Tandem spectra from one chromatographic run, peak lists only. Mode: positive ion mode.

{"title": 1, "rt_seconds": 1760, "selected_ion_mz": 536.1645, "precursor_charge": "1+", "mzs": [147.0652, 149.0444, 167.0550, 221.0836, 223.0629, 225.0423, 239.0941, 281.0505, 299.0610, 326.9647, 341.0169, 344.9753, 359.0276, 415.0355], "intensities": [3, 54, 16, 10, 10, 5, 7, 61, 100, 6, 8, 25, 15, 38]}

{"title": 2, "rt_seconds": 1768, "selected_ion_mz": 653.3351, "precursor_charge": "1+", "mzs": [597.3735, 598.3713, 637.3671, 638.0431], "intensities": [6, 8, 100, 4]}

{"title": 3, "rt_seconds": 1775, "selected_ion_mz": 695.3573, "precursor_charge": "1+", "mzs": [559.5541, 593.5655, 594.5713, 597.6744, 635.6265, 636.7487, 637.5418, 639.5762, 659.6255, 660.6418, 663.5370, 676.6923, 677.5656, 678.6818], "intensities": [12, 25, 28, 20, 14, 16, 70, 19, 16, 17, 26, 33, 100, 20]}

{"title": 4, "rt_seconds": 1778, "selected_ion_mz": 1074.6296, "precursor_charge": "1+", "mzs": [549.5128, 804.6191, 833.6582, 961.7958, 967.8513, 987.8672, 989.6881, 1030.8903, 1040.0802, 1043.5513, 1053.1129, 1057.0134, 1057.7529, 1066.1918], "intensities": [38, 9, 100, 6, 8, 8, 10, 7, 11, 10, 9, 12, 11, 6]}

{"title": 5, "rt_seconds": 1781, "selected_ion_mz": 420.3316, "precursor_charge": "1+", "mzs": [229.2850, 285.3248, 339.3442, 343.3494, 346.3257, 347.2279, 360.3061, 362.3427, 364.3736, 384.4166, 385.3229, 392.4001, 401.7882, 403.3650], "intensities": [5, 27, 4, 4, 4, 3, 6, 4, 4, 4, 10, 7, 13, 100]}

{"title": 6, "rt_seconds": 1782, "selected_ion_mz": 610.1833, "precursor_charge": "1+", "mzs": [149.0443, 167.0550, 221.0835, 239.0941, 266.9982, 281.0504, 285.0089, 299.0609, 344.9753, 355.0688, 400.9835, 415.0352, 418.9940], "intensities": [16, 5, 25, 16, 3, 13, 27, 21, 4, 100, 10, 9, 7]}

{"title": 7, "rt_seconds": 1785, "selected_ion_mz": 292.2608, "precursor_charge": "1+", "mzs": [95.0850, 106.8959, 109.1006, 110.1044, 122.0605, 123.1161, 164.1062, 218.8805, 232.2008, 236.1266, 260.2358, 274.1796, 274.2520, 292.2597], "intensities": [2, 1, 3, 1, 1, 2, 1, 1, 1, 1, 2, 3, 2, 100]}

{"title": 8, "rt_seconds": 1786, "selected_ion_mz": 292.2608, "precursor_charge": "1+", "mzs": [111.1177, 123.0988, 131.0623, 135.0948, 151.0417, 165.1548, 194.1638, 207.1796, 221.1293, 229.1924, 232.1118, 236.2681, 274.2737, 275.1388], "intensities": [14, 10, 10, 7, 13, 13, 7, 9, 9, 9, 9, 14, 76, 100]}

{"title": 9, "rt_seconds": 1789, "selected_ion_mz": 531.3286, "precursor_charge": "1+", "mzs": [250.2486, 419.4210, 446.4985, 471.3197, 473.4341, 475.4361, 485.4702, 487.3768, 495.4649, 496.4438, 499.4927, 513.4296, 514.4171, 523.0641], "intensities": [26, 33, 11, 26, 25, 13, 13, 9, 14, 9, 10, 100, 18, 9]}

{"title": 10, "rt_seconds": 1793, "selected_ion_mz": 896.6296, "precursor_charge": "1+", "mzs": [199.1069, 227.1467, 243.1627, 359.3478, 459.3438, 487.4472, 711.4886, 809.6346, 811.7706, 878.7567, 879.7716], "intensities": [56, 100, 3, 3, 4, 3, 5, 9, 5, 13, 41]}

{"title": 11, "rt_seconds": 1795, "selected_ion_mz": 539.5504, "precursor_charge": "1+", "mzs": [149.0441, 151.0410, 184.0719, 270.2784, 281.0505, 282.0504, 283.0479, 284.0477, 299.0609, 300.0606, 301.0579, 302.0581, 417.0330, 418.0326], "intensities": [87, 49, 42, 34, 32, 51, 54, 39, 49, 80, 100, 78, 37, 88]}

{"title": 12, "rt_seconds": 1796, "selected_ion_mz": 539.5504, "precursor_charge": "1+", "mzs": [270.2901, 271.0128, 281.1598, 282.1270, 283.2448, 479.4990, 481.2792, 506.1751, 507.2326, 521.7195, 522.3544, 523.2382], "intensities": [100, 3, 3, 4, 4, 5, 5, 20, 6, 30, 56, 10]}

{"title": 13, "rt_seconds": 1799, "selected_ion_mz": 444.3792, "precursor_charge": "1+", "mzs": [109.1008, 177.1269, 205.1209, 223.1327, 224.1344, 296.3301, 300.3249, 311.2932, 318.2052, 384.2156, 386.3633, 388.2082, 426.3412, 426.4293], "intensities": [24, 5, 7, 7, 6, 22, 55, 100, 14, 7, 15, 18, 6, 38]}

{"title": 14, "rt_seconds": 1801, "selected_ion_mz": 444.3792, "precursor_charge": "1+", "mzs": [223.1617, 224.1139, 300.3639, 318.3405, 325.3228, 359.2845, 384.3486, 386.4450, 387.3600, 388.3912, 399.1827, 409.4385, 426.4525, 427.3573], "intensities": [19, 23, 29, 27, 13, 11, 23, 29, 11, 41, 11, 9, 100, 77]}

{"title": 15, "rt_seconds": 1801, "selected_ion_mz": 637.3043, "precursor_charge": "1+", "mzs": [147.1162, 189.1629, 260.9914, 337.0223, 353.1865, 363.1702, 393.0851, 449.1477, 469.1151, 525.1777, 581.2390, 637.3023], "intensities": [1, 1, 1, 3, 1, 1, 11, 2, 1, 5, 13, 100]}

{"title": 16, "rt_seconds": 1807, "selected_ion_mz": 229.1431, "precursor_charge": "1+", "mzs": [176.1963, 194.2116, 211.2133, 212.2238], "intensities": [37, 83, 37, 100]}

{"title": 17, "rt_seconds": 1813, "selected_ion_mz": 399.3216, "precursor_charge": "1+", "mzs": [129.0976, 199.0578, 255.2635, 273.2974, 299.1942, 311.3886, 339.3188, 341.3409, 343.3145, 353.3777, 363.4333, 371.3604, 381.3531, 382.4057], "intensities": [10, 16, 64, 18, 100, 6, 5, 6, 22, 6, 5, 10, 54, 29]}

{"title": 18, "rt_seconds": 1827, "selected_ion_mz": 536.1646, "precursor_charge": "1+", "mzs": [149.0443, 167.0549, 221.0834, 223.0628, 225.0417, 239.0940, 281.0502, 299.0608, 310.2811, 326.9644, 341.0168, 344.9750, 359.0274, 415.0351], "intensities": [51, 15, 10, 10, 4, 7, 60, 100, 5, 4, 8, 22, 17, 49]}

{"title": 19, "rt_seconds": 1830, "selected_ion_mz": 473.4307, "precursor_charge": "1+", "mzs": [225.1840, 347.3078, 362.3952, 388.3659, 389.3940, 399.3742, 413.2910, 417.3094, 418.4058, 427.3717, 431.4189, 455.4068, 456.4413, 473.4338], "intensities": [10, 8, 5, 6, 9, 12, 13, 89, 8, 5, 7, 74, 36, 100]}

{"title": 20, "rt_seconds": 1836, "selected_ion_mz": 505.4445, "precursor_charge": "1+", "mzs": [281.2198, 351.3552, 393.3911, 394.2102, 487.4872, 488.4254], "intensities": [27, 4, 100, 3, 11, 5]}

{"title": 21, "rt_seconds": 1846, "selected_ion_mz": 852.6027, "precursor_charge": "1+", "mzs": [199.0891, 227.1407, 459.4142, 487.4115, 503.3989, 765.5022, 835.5994], "intensities": [56, 100, 7, 4, 4, 7, 52]}

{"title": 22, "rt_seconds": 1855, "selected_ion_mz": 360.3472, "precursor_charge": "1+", "mzs": [97.1070, 98.9825, 115.0386, 133.0348, 155.1972, 191.0649, 192.1340, 193.1159, 253.3127, 305.2174, 307.3044, 325.2034, 342.2585, 343.3653], "intensities": [11, 6, 100, 5, 4, 8, 5, 5, 6, 34, 5, 6, 31, 33]}

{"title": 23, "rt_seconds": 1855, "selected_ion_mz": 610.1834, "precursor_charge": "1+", "mzs": [149.0443, 221.0835, 239.0940, 281.0503, 285.0088, 299.0609, 306.1805, 307.1881, 355.0686, 400.9836, 415.0351, 418.9940, 526.3610, 592.4082], "intensities": [17, 25, 17, 13, 27, 21, 11, 16, 100, 11, 10, 8, 14, 6]}

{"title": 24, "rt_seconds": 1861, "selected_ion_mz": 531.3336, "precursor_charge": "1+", "mzs": [309.1600, 345.1216, 401.1862, 418.2909, 419.1958, 441.2530, 443.2331, 475.2582], "intensities": [16, 3, 4, 5, 6, 10, 5, 100]}

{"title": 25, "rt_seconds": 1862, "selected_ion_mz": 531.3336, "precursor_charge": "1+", "mzs": [441.4066, 471.3083, 475.3231, 499.4576, 512.7415, 513.5775, 514.4420], "intensities": [6, 4, 100, 5, 4, 21, 5]}

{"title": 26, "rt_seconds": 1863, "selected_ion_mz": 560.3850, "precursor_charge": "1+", "mzs": [421.4771, 448.5448, 473.3833, 475.4742, 484.4795, 497.4543, 500.3176, 501.4676, 502.4383, 525.4119, 528.4935, 541.6551, 542.5103, 543.4339], "intensities": [10, 15, 25, 9, 10, 10, 15, 16, 14, 28, 8, 36, 100, 94]}

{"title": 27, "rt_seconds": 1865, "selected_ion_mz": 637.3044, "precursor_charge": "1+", "mzs": [311.3876, 581.3509, 582.3431, 619.5760, 628.9230], "intensities": [4, 100, 4, 6, 5]}

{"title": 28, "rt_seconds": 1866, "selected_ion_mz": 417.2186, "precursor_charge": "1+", "mzs": [305.1308, 319.1603, 361.1779, 362.1759, 363.2377, 375.2197, 399.4136], "intensities": [5, 5, 100, 4, 14, 9, 8]}

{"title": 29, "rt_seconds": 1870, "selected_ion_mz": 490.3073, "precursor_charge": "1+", "mzs": [351.4196, 403.2369, 405.3180, 417.4630, 427.4963, 430.3868, 431.7596, 432.4563, 434.4309, 455.3910, 462.5478, 472.3555, 473.3515, 482.1686], "intensities": [4, 4, 6, 4, 4, 8, 4, 5, 24, 13, 5, 100, 66, 4]}

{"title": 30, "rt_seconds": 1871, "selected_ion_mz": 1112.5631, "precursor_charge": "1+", "mzs": [634.3197, 684.9777, 784.7998, 860.4567, 904.7485, 913.5328, 1021.4521, 1027.8250, 1063.8364, 1068.4827, 1077.3472, 1080.6929, 1094.7291, 1095.8217], "intensities": [39, 20, 19, 53, 28, 25, 22, 23, 40, 48, 29, 87, 31, 100]}

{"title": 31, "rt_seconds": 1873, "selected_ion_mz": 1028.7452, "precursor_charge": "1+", "mzs": [199.1320, 213.1475, 225.1474, 309.2775], "intensities": [14, 50, 13, 100]}

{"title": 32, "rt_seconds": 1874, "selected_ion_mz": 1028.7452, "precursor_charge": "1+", "mzs": [213.1156, 225.0647, 309.2508, 331.2736, 335.3159, 353.3501, 441.4836, 485.4202, 964.9961, 979.8456, 1011.1802], "intensities": [6, 3, 100, 3, 7, 10, 5, 5, 10, 28, 4]}

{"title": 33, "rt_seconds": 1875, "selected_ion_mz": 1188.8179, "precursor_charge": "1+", "mzs": [255.2864, 271.2804, 359.2910, 465.3829, 481.3341, 553.6023, 575.5510, 601.4604, 619.4646, 663.5717, 839.7024, 945.7633, 1170.8254, 1171.9688], "intensities": [8, 11, 19, 8, 5, 5, 6, 7, 7, 7, 8, 21, 6, 100]}

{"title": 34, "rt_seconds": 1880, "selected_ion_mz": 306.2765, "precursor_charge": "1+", "mzs": [149.1940, 166.1215, 176.1473, 180.1419, 222.2271, 223.2708, 248.2339, 251.3083, 252.0367, 260.3280, 264.1588, 278.1428, 288.3608, 289.2331], "intensities": [6, 29, 8, 11, 8, 7, 6, 8, 17, 10, 39, 10, 100, 13]}

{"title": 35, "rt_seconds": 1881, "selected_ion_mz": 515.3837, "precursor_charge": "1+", "mzs": [357.2380, 403.2921, 427.3599, 429.9212, 430.9267, 441.3991, 455.3747, 457.3411, 459.2961, 471.5135, 473.4873, 483.3022, 497.3928, 498.3752], "intensities": [8, 10, 10, 10, 7, 7, 7, 19, 48, 7, 10, 6, 100, 47]}

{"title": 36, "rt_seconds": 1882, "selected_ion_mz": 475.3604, "mzs": [195.1369, 196.1403, 361.1558, 362.1582, 363.1609, 418.2206, 419.2234, 475.3592], "intensities": [9, 5, 3, 16, 25, 30, 100, 5]}

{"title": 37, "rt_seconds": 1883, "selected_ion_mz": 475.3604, "mzs": [418.2559, 419.2567, 458.3675], "intensities": [17, 50, 100]}

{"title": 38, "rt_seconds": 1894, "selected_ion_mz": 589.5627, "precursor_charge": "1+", "mzs": [306.3496, 311.2481, 458.3799, 459.4116, 490.4432, 501.4274, 502.5789, 505.3317, 529.5697, 531.5099, 533.5540, 571.4935, 572.4988, 573.5774], "intensities": [100, 43, 22, 12, 8, 17, 12, 11, 23, 27, 19, 92, 31, 8]}

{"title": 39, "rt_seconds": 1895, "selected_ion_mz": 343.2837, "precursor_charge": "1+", "mzs": [101.0590, 118.9614, 217.2624, 231.1793, 243.1544, 255.2461, 259.3005, 283.2894, 287.2637, 301.3473, 307.2619, 315.2905, 325.3437, 326.2968], "intensities": [10, 38, 4, 100, 4, 7, 8, 10, 10, 13, 7, 6, 92, 14]}

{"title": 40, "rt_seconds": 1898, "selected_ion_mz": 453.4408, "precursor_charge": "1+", "mzs": [191.2476, 233.1017, 331.2788, 365.2891, 379.3818, 393.4436, 397.3661, 407.4175, 411.4017, 417.4204, 421.3774, 435.3972, 436.3697, 444.4213], "intensities": [9, 47, 7, 7, 9, 14, 18, 7, 11, 16, 12, 100, 29, 10]}

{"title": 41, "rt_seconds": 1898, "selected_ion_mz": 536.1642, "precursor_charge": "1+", "mzs": [149.0442, 167.0548, 221.0833, 223.0626, 225.0419, 239.0937, 281.0501, 299.0606, 326.9645, 341.0161, 344.9748, 359.0271, 363.3347, 415.0350], "intensities": [63, 18, 11, 8, 8, 7, 60, 100, 7, 7, 33, 14, 4, 20]}

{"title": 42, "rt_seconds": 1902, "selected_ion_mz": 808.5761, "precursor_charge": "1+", "mzs": [184.0727, 199.1684, 227.1995], "intensities": [12, 100, 100]}

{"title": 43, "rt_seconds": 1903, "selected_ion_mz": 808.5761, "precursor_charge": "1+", "mzs": [184.0673, 199.1023, 227.1204, 459.3739, 487.3759, 531.4219, 721.6372, 749.5762, 790.6979, 791.6350], "intensities": [5, 72, 100, 6, 8, 3, 4, 9, 8, 58]}

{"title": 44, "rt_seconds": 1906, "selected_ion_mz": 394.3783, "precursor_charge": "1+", "mzs": [137.1398, 151.1970, 152.1510, 234.2249, 268.3054, 307.3528, 334.3544, 338.3355, 348.4152, 362.4194, 364.3952, 376.3944, 377.4390, 378.1564], "intensities": [7, 8, 6, 7, 4, 5, 9, 8, 5, 13, 5, 100, 50, 9]}

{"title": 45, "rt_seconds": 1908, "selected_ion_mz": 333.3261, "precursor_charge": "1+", "mzs": [123.1484, 135.0956, 137.1468, 151.1660, 163.1750, 177.1599, 189.2129, 191.2208, 203.0353, 221.2376, 273.3328, 275.3291, 291.3115, 316.2480], "intensities": [59, 44, 55, 100, 62, 52, 70, 44, 58, 54, 58, 42, 42, 43]}

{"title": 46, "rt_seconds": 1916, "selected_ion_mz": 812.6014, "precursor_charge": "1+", "mzs": [95.0853, 110.0210, 120.9657, 171.1373, 184.0725, 199.1684, 207.9973, 227.1996, 255.2309, 605.5479], "intensities": [3, 3, 13, 8, 7, 99, 36, 100, 8, 6]}

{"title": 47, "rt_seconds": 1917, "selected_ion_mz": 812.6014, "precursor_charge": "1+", "mzs": [199.1143, 207.9694, 227.1912, 228.1575, 255.2877, 331.2336, 359.3635, 605.7117, 627.6600, 714.6926, 725.5986, 753.6096, 794.5881, 795.6260], "intensities": [60, 29, 100, 4, 12, 5, 5, 35, 82, 17, 42, 5, 10, 20]}

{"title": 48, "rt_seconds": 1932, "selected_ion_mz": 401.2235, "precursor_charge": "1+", "mzs": [311.2954, 312.3569, 341.2792, 345.1621, 346.0908, 365.3660, 383.3385, 384.3875], "intensities": [14, 4, 3, 100, 7, 6, 30, 8]}

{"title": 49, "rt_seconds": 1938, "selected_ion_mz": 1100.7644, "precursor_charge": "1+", "mzs": [227.1768, 271.1647, 315.3594, 359.3343, 487.4747, 531.5068, 619.5463, 857.7809, 1015.7003, 1082.4852, 1083.7938], "intensities": [100, 10, 3, 14, 3, 4, 4, 9, 3, 7, 52]}

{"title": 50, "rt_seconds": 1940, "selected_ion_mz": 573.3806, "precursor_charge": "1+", "mzs": [309.1026, 371.2485, 429.3625, 443.3773, 461.5181, 485.4728, 499.5245, 513.4575, 515.5628, 517.4958, 537.5800, 555.3555, 556.3882, 557.2585], "intensities": [11, 9, 11, 13, 22, 17, 13, 38, 34, 16, 14, 100, 34, 10]}

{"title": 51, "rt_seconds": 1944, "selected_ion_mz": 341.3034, "mzs": [111.0529, 153.1065, 155.0767, 170.1072, 171.1022, 187.1762, 228.1936, 267.2869, 281.2704, 285.3020, 305.2586, 313.3335, 323.3044, 324.2616], "intensities": [5, 9, 15, 36, 5, 7, 68, 16, 6, 25, 7, 5, 100, 5]}

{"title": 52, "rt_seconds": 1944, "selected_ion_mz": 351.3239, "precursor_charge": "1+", "mzs": [95.0853, 97.1009, 109.1009, 111.1165, 113.0594, 123.1165, 137.1321, 151.1476, 155.1063, 165.1633, 275.2711, 293.2825, 333.3134, 351.3216], "intensities": [10, 8, 19, 7, 9, 19, 10, 6, 9, 6, 5, 6, 6, 100]}

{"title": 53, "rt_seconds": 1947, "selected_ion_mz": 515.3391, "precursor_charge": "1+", "mzs": [347.1388, 385.1909, 403.2018, 441.2535, 459.2637, 497.3145], "intensities": [4, 4, 20, 35, 100, 4]}

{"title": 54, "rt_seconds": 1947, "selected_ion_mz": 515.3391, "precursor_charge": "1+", "mzs": [441.3187, 459.3112, 497.3445], "intensities": [21, 100, 12]}

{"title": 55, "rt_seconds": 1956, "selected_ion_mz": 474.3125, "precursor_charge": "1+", "mzs": [325.4023, 362.2224, 417.4519, 418.3221, 456.5345, 457.4059], "intensities": [12, 8, 5, 100, 7, 87]}

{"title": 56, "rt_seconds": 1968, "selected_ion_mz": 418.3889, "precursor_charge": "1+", "mzs": [95.0380, 97.0650, 113.0985, 131.0726, 191.2103, 287.3405, 297.3210, 333.2482, 358.2766, 362.2289, 383.3452, 386.3369, 400.4422, 401.3394], "intensities": [7, 5, 28, 100, 8, 5, 5, 5, 7, 56, 7, 7, 38, 26]}

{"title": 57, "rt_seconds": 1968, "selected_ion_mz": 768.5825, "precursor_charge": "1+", "mzs": [199.1683, 227.1994], "intensities": [99, 100]}

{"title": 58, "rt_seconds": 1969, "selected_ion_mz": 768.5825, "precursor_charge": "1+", "mzs": [199.0840, 227.1517, 271.2150, 331.2570, 359.3743, 627.6777, 709.6234, 750.5795, 751.6710], "intensities": [68, 100, 3, 5, 3, 6, 6, 6, 19]}

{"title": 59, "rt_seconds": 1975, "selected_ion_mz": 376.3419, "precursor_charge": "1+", "mzs": [151.0856, 250.3001, 263.0822, 276.1693, 291.1250, 316.3116, 319.3037, 321.3950, 332.6750, 340.3943, 341.3413, 358.4363, 359.3900, 367.7245], "intensities": [7, 6, 7, 6, 12, 6, 6, 6, 9, 8, 17, 96, 100, 7]}

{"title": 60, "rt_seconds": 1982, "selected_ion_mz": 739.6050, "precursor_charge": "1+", "mzs": [399.3677, 455.2442, 641.5293, 645.7362, 663.5654, 665.4933, 679.5587, 680.5869, 681.5079, 702.8958, 703.7059, 707.5664, 721.5007, 722.5920], "intensities": [6, 29, 8, 6, 8, 15, 8, 9, 16, 7, 100, 6, 41, 18]}

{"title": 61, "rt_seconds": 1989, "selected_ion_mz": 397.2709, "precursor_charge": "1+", "mzs": [109.1449, 151.1841, 193.1870, 194.1808, 323.3517, 337.3421, 338.3718, 341.2872, 360.4049, 361.4008, 369.3990, 378.3892, 379.2994, 380.4014], "intensities": [16, 18, 14, 12, 35, 15, 22, 31, 17, 19, 23, 51, 100, 17]}

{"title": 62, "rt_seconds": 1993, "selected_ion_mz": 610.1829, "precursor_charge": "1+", "mzs": [149.0443, 167.0549, 221.0834, 239.0939, 266.9979, 281.0502, 285.0087, 299.0608, 344.9749, 355.0686, 400.9833, 415.0352, 418.9941], "intensities": [16, 5, 25, 16, 4, 13, 28, 20, 5, 100, 11, 10, 7]}

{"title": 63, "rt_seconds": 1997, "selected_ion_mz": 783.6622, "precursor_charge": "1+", "mzs": [146.9811, 184.0727, 185.0763, 207.9977, 578.5182, 599.4992, 600.5026, 724.4867], "intensities": [32, 100, 12, 3, 12, 3, 16, 7]}

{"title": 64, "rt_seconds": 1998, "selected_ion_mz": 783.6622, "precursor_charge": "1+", "mzs": [184.0809, 499.3958, 600.6212, 605.6282, 686.6541, 691.4724, 723.5706, 724.6003, 725.5577, 745.4426, 747.5486, 751.6293, 765.7037, 766.6106], "intensities": [7, 7, 10, 7, 7, 4, 15, 100, 15, 4, 10, 5, 27, 5]}

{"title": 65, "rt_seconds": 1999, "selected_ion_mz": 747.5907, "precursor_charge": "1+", "mzs": [406.3687, 407.3488, 408.3632, 463.4684, 481.5266, 629.7380, 649.7368, 729.5574], "intensities": [13, 100, 21, 16, 27, 16, 15, 17]}

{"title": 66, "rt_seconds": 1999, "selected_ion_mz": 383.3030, "mzs": [95.0853, 109.1007, 127.1113, 323.2242, 327.0734, 341.2347, 354.3715, 355.3751, 365.3189, 383.2988], "intensities": [2, 2, 2, 2, 2, 2, 27, 46, 2, 100]}

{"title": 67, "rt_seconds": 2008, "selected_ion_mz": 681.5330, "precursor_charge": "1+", "mzs": [323.2755, 324.2566, 379.3184, 397.3046, 415.2808, 651.7411, 663.6081], "intensities": [100, 4, 3, 61, 3, 4, 15]}

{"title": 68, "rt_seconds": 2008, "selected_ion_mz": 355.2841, "mzs": [95.0854, 97.1011, 109.1010, 149.0592, 177.0906, 233.1529, 285.0090, 295.2983, 296.3301, 299.1635, 312.3251, 313.3285, 336.3293, 336.3566], "intensities": [4, 4, 5, 8, 7, 61, 28, 3, 22, 100, 12, 6, 5, 4]}

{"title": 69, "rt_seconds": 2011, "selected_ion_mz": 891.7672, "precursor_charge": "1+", "mzs": [607.4818, 608.3264, 731.9967, 803.9417, 804.7454, 805.8273, 831.4252, 832.6298, 833.7487, 846.4569, 847.7676, 867.3528, 873.6852, 874.6470], "intensities": [100, 6, 5, 4, 16, 8, 5, 7, 4, 16, 6, 11, 24, 12]}

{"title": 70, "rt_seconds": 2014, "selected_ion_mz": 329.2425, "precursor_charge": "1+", "mzs": [189.2160, 197.1966, 203.2163, 217.2446, 219.2281, 251.0453, 253.0223, 255.2513, 273.2762, 283.2821, 295.3549, 299.3360, 311.2606, 312.3816], "intensities": [12, 9, 8, 10, 13, 29, 51, 13, 22, 10, 8, 42, 100, 23]}

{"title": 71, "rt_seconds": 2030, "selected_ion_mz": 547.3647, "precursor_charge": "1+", "mzs": [415.3407, 471.4399, 476.0125, 487.4260, 488.4995, 489.3983, 501.5066, 511.3773, 512.4221, 514.5087, 515.4485, 528.3967, 529.4843, 530.4261], "intensities": [5, 6, 6, 18, 7, 10, 5, 7, 9, 6, 44, 16, 100, 49]}

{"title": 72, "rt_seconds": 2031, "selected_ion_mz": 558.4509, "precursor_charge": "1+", "mzs": [473.3979, 495.2298, 497.5322, 498.4829, 499.5367, 500.3932, 501.1962, 502.5782, 515.0714, 516.1568, 523.4777, 526.0729, 540.4862, 541.4565], "intensities": [14, 12, 10, 15, 10, 24, 11, 7, 11, 10, 21, 6, 85, 100]}

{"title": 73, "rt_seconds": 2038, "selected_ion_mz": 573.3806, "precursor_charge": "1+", "mzs": [389.3806, 440.7034, 443.4514, 488.2090, 499.4058, 513.4310, 515.4860, 516.4147, 528.5978, 537.5493, 538.3619, 554.5229, 555.4553, 556.3608], "intensities": [8, 9, 13, 16, 12, 16, 25, 8, 9, 14, 11, 22, 100, 39]}

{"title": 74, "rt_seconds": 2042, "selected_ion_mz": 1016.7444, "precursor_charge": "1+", "mzs": [227.2027, 271.3034, 359.3137, 998.6948, 999.8536, 1016.7463], "intensities": [100, 12, 8, 4, 22, 4]}

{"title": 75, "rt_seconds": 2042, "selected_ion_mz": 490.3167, "mzs": [205.1572, 233.1523, 234.1555, 235.1593, 251.1631, 252.1661, 253.1694, 321.1235, 322.1269, 377.1865, 378.1895, 433.2483, 434.2521, 490.3146], "intensities": [4, 4, 5, 5, 4, 9, 6, 5, 8, 40, 100, 13, 68, 17]}

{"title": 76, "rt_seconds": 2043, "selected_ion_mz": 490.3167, "mzs": [378.2313, 433.3355, 434.2946, 434.9697, 472.3206, 473.4127], "intensities": [8, 22, 100, 4, 6, 48]}

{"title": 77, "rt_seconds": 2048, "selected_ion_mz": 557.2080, "mzs": [183.0820, 340.0221, 538.4808, 540.0324], "intensities": [7, 8, 5, 100]}

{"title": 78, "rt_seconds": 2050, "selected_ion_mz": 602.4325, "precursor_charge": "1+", "mzs": [490.4511, 515.3987, 517.3600, 529.4101, 542.5206, 544.5134, 545.4811, 546.4834, 557.7660, 567.5695, 583.7068, 584.5761, 585.6124, 593.8283], "intensities": [10, 94, 18, 10, 13, 16, 17, 19, 16, 30, 27, 66, 100, 14]}

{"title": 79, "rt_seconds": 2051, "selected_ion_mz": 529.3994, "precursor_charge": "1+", "mzs": [211.0508, 267.1136, 361.1562, 417.2175, 473.2800], "intensities": [7, 19, 7, 100, 95]}

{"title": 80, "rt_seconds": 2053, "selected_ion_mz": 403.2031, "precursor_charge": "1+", "mzs": [329.2396, 347.1961, 385.3789], "intensities": [6, 100, 14]}

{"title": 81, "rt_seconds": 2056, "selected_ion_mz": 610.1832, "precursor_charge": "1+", "mzs": [149.0443, 167.0547, 221.0833, 225.0417, 239.0939, 266.9982, 281.0501, 285.0087, 299.0607, 344.9749, 355.0684, 400.9832, 415.0350, 418.9934], "intensities": [51, 15, 52, 8, 35, 13, 29, 100, 48, 18, 78, 26, 6, 18]}

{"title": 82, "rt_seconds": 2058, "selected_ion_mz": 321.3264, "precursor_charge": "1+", "mzs": [95.0686, 139.1507, 167.1846, 195.2259, 205.1598, 209.2331, 210.9924, 235.2715, 237.1114, 263.1886, 265.0818, 275.2445, 303.3349, 304.2940], "intensities": [6, 5, 8, 11, 11, 7, 7, 6, 11, 7, 100, 6, 84, 7]}

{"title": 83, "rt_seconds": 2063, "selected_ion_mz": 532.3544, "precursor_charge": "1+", "mzs": [420.4113, 447.3925, 458.5414, 471.5513, 472.3932, 474.5135, 475.4368, 476.4201, 496.5016, 497.4323, 500.4652, 514.5104, 515.5009, 520.6949], "intensities": [14, 8, 6, 6, 21, 15, 21, 100, 8, 16, 10, 65, 99, 6]}

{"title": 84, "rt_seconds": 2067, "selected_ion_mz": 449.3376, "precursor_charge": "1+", "mzs": [123.1134, 193.1680, 335.3157, 375.4604, 376.3643, 389.4121, 391.4730, 393.3216, 413.4341, 417.4149, 431.4151, 432.2669, 433.2767], "intensities": [5, 4, 3, 5, 3, 18, 9, 6, 7, 4, 100, 14, 5]}

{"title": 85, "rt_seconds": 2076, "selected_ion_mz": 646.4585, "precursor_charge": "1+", "mzs": [197.1239, 516.3145, 534.5029, 559.6401, 561.1819, 570.6018, 586.5995, 588.5237, 603.3389, 610.6828, 614.5734, 628.7191, 629.5751, 637.9254], "intensities": [9, 10, 17, 10, 10, 10, 24, 14, 10, 13, 14, 100, 80, 17]}

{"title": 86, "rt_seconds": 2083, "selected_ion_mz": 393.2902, "mzs": [113.0691, 114.0675, 148.9772, 149.9612, 151.0284, 262.1333, 263.1133, 279.1446, 280.1379, 281.1616, 335.3277, 351.2989, 357.3981, 375.4241], "intensities": [26, 16, 57, 51, 36, 16, 25, 17, 73, 100, 46, 14, 13, 92]}

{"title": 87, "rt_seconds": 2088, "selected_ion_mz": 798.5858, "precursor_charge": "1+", "mzs": [95.0915, 109.8854, 110.9212, 120.9653, 130.0882, 184.0725, 207.9970, 214.9030, 354.4206, 438.4855, 591.5311, 613.5293, 669.6707, 795.1135], "intensities": [7, 5, 6, 15, 6, 74, 100, 6, 6, 6, 29, 6, 8, 5]}

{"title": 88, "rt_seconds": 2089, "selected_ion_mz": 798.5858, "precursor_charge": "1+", "mzs": [424.2613, 590.5679, 591.6763, 613.7137, 700.7151, 711.6292, 738.9996, 739.7727, 740.5717, 762.6469, 780.7295, 781.6350, 789.7498, 798.5839], "intensities": [12, 9, 31, 24, 17, 30, 11, 28, 16, 15, 51, 15, 11, 100]}

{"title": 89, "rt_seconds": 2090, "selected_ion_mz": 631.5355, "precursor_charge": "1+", "mzs": [156.1378, 363.2725, 364.2803, 390.2960, 475.3957, 476.4049, 477.4080, 502.4198, 518.4030, 519.4097, 631.5346], "intensities": [1, 1, 6, 2, 1, 12, 4, 3, 3, 20, 100]}

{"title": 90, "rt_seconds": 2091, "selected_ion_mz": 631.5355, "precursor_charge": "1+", "mzs": [364.3605, 476.4362, 477.4487, 502.5588, 518.4812, 519.4619, 520.4133, 613.5531], "intensities": [4, 17, 4, 4, 11, 100, 3, 3]}

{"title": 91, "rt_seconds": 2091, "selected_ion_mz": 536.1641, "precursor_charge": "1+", "mzs": [104.1067, 149.0444, 167.0549, 221.0834, 223.0628, 239.0941, 240.0988, 281.0503, 299.0609, 326.9644, 341.0169, 344.9751, 359.0276, 415.0354], "intensities": [10, 49, 14, 10, 10, 6, 4, 59, 100, 5, 8, 21, 16, 46]}

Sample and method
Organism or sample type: Homo sapiens
MS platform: LTQ Orbitrap Velos
Sample: time: 0 h; treatment: mock infection (control); method: lipidomics LC-MS/MS, HSST3 column, positive mode; material: primary lung fibroblasts
Dataset: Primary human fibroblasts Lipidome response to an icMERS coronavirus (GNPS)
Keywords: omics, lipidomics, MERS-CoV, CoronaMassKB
